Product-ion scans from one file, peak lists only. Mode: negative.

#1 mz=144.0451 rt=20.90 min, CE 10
(144.0450 100)
(100.9332 2)

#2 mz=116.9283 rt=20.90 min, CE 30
(116.9282 100)
(99.9255 96)
(71.0500 2)

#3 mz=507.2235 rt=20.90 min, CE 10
(507.2234 100)
(331.1926 2)

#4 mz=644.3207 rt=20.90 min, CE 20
(584.2987 100)
(359.2224 18)
(585.3019 17)
(513.2238 4)
(360.2261 3)
(122.9846 2)
(341.2120 2)

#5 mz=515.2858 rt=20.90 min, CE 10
(515.2850 100)

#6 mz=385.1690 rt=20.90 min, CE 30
(385.1686 100)
(96.9601 27)

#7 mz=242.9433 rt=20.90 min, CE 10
(174.9555 100)
(175.9588 3)
(148.9562 2)
(242.9427 2)

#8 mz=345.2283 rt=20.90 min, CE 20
(345.2279 100)
(327.2173 2)
(277.1441 1)

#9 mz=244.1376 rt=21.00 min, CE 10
(244.1375 100)
(243.1792 22)
(243.1600 9)
(244.1809 3)
(243.1237 1)

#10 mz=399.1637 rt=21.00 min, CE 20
(331.1757 100)
(332.1791 15)
(399.1631 10)

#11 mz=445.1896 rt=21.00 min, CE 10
(445.1887 100)
(193.0344 2)

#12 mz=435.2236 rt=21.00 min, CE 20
(435.2229 100)
(391.1065 7)
(152.9948 5)
(304.9135 5)
(367.2095 4)
(259.1904 3)
(113.0232 2)
(175.0237 2)
(174.9549 1)
(392.1094 1)

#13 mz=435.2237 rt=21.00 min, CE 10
(435.2229 100)
(434.8717 1)

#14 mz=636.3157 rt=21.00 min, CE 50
(125.0979 100)
(78.9599 37)
(187.0983 31)
(165.1292 27)
(183.1397 25)
(168.0438 14)
(224.0699 12)
(152.9964 9)
(97.0665 8)
(85.0301 6)
(209.1186 5)
(75.0093 5)
(113.0249 4)
(126.1009 4)

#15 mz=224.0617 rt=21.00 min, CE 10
(224.0616 100)
(181.1596 8)
(181.1235 2)
(96.9602 1)

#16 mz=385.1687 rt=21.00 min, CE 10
(385.1683 100)
(385.2222 1)

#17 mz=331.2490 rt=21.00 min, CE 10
(331.1757 100)
(331.2486 23)
(330.2368 1)

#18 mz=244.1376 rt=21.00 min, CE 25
(226.1528 100)
(182.1630 50)
(96.9599 16)
(225.1686 15)
(227.1552 13)
(181.1595 9)
(165.0916 9)
(165.0554 7)
(187.0968 6)
(225.1490 3)
(79.9571 2)
(127.9250 2)
(178.2311 2)
(143.1078 2)

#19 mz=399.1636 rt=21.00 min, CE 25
(331.1757 100)
(332.1791 14)
(75.0080 3)

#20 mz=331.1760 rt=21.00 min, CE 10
(331.1755 100)

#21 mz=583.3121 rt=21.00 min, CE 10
(583.3110 100)
(582.2985 1)

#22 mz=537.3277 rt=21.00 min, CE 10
(537.3270 100)
(122.9847 1)

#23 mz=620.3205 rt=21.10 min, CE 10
(620.3196 100)
(560.2986 81)
(561.3015 14)

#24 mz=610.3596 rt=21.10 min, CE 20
(610.3590 100)
(201.1125 2)

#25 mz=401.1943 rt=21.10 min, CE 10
(401.1935 100)
(333.2068 1)

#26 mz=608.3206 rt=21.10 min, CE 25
(201.1136 100)
(199.1344 60)
(171.1031 34)
(125.0978 32)
(608.3182 10)
(229.1449 9)
(424.2111 9)
(202.1171 7)
(549.2479 5)
(157.0873 4)
(200.1379 4)
(168.0434 4)
(187.0980 3)

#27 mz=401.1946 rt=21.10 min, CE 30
(333.2068 100)
(401.1944 28)
(334.2102 18)

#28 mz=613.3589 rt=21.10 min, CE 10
(613.3580 100)

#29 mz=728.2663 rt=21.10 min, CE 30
(78.9593 100)
(140.0119 34)
(405.0634 32)
(427.0860 29)
(284.0542 24)
(122.0014 13)
(396.0582 11)
(365.0803 9)
(356.0748 9)
(418.0810 6)
(281.2481 5)
(279.2327 4)
(226.0172 4)
(347.0701 3)

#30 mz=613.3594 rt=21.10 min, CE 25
(613.3585 100)

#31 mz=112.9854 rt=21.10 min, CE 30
(68.9956 100)

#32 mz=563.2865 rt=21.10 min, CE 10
(563.2853 100)
(427.8590 1)

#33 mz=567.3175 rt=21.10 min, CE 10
(567.3165 100)
(175.0240 4)

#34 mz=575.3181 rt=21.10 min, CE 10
(575.3171 100)
(575.2111 5)
(574.3196 2)

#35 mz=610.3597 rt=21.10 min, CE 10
(610.3591 100)
(609.3639 3)

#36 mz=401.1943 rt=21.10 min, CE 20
(401.1938 100)
(333.2067 32)
(334.2099 5)
(112.9851 3)
(180.9724 1)
(113.0235 1)

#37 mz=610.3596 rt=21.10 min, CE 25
(610.3590 100)
(201.1133 2)

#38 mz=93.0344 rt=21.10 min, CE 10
(93.0343 100)
(92.0255 1)

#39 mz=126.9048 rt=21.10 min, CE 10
(126.9046 100)
(127.1125 3)
(127.0145 2)
(127.0396 2)
(127.0759 1)
(126.0192 1)
(126.0307 1)
(127.0507 1)

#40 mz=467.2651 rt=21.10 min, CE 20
(467.2643 100)
(241.1806 2)
(113.0241 1)

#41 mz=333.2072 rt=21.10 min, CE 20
(333.2068 100)

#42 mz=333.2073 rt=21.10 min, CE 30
(333.2068 100)
(112.9854 1)

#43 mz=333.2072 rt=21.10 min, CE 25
(333.2068 100)
(112.9855 1)

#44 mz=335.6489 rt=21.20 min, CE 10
(187.1330 100)
(289.8851 46)

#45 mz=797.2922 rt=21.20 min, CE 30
(78.9595 100)
(507.6107 46)
(140.0121 29)
(486.0898 19)
(508.1122 15)
(446.1065 13)
(122.0016 10)
(498.6050 9)
(437.1013 8)
(477.0843 6)
(797.2916 6)
(486.5911 5)
(206.0223 5)
(428.0957 4)

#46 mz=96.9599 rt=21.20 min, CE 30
(96.9598 100)
(79.9571 18)
(78.9588 2)

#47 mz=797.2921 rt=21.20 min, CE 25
(507.6106 100)
(78.9594 64)
(797.2910 54)
(508.1122 29)
(486.0896 20)
(140.0120 18)
(498.6057 11)
(508.6129 8)
(446.1063 7)
(486.5914 6)
(716.2659 6)
(122.0011 5)
(305.2485 4)
(477.0854 3)

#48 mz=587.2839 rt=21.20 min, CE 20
(587.2827 100)
(303.2330 5)
(528.3095 4)
(113.0242 2)
(193.0356 2)
(419.1307 1)
(412.1786 1)
(304.9129 1)
(514.1171 1)
(175.0240 1)

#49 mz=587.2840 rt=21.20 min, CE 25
(587.2830 100)
(303.2328 8)
(113.0243 4)
(412.1794 2)
(175.0244 1)
(193.0352 1)
(411.2854 1)
(96.9597 1)
(301.2168 1)
(471.1121 1)
(419.1317 1)
(304.9135 1)
(174.9555 1)

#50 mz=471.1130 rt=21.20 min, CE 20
(471.1124 100)
(224.0615 2)
(113.0245 2)
(175.0246 1)

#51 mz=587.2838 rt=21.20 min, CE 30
(587.2829 100)
(303.2325 20)
(113.0238 4)
(78.9583 3)
(411.2859 2)
(174.9551 2)
(193.0346 2)
(304.9132 2)
(412.1792 1)
(140.0111 1)
(96.9599 1)
(85.0290 1)

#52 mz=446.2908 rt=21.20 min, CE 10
(446.2903 100)
(445.2442 1)
(446.1937 1)

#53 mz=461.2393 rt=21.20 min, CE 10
(461.2391 100)
(415.1287 1)

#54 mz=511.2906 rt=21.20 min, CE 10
(511.2901 100)

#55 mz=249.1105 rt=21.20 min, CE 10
(249.1107 100)
(223.1313 24)
(112.9856 8)
(205.1231 6)
(224.1346 2)
(154.9736 1)
(152.9777 1)
(180.9726 1)

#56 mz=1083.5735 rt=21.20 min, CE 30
(332.1248 100)
(184.0724 50)
(362.1353 50)
(507.2930 46)
(128.0349 30)
(185.0564 20)
(288.1351 13)
(197.0561 12)
(167.0456 12)
(164.0711 11)
(251.1033 9)
(300.1347 9)
(333.1279 7)
(325.2240 6)

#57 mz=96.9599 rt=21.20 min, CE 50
(79.9571 100)
(96.9598 33)

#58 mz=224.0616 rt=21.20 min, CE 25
(96.9598 100)
(224.0614 92)
(98.9557 3)
(89.0241 2)
(59.0135 2)

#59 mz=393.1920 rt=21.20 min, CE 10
(393.1915 100)
(393.2267 12)
(392.2883 8)
(393.1585 3)
(392.6959 2)
(393.2895 1)
(392.2083 1)

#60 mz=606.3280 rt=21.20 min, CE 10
(606.3273 100)

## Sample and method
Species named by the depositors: Homo sapiens
Project: Recurrent unidentified spectra of human plasma (consensus spectra)
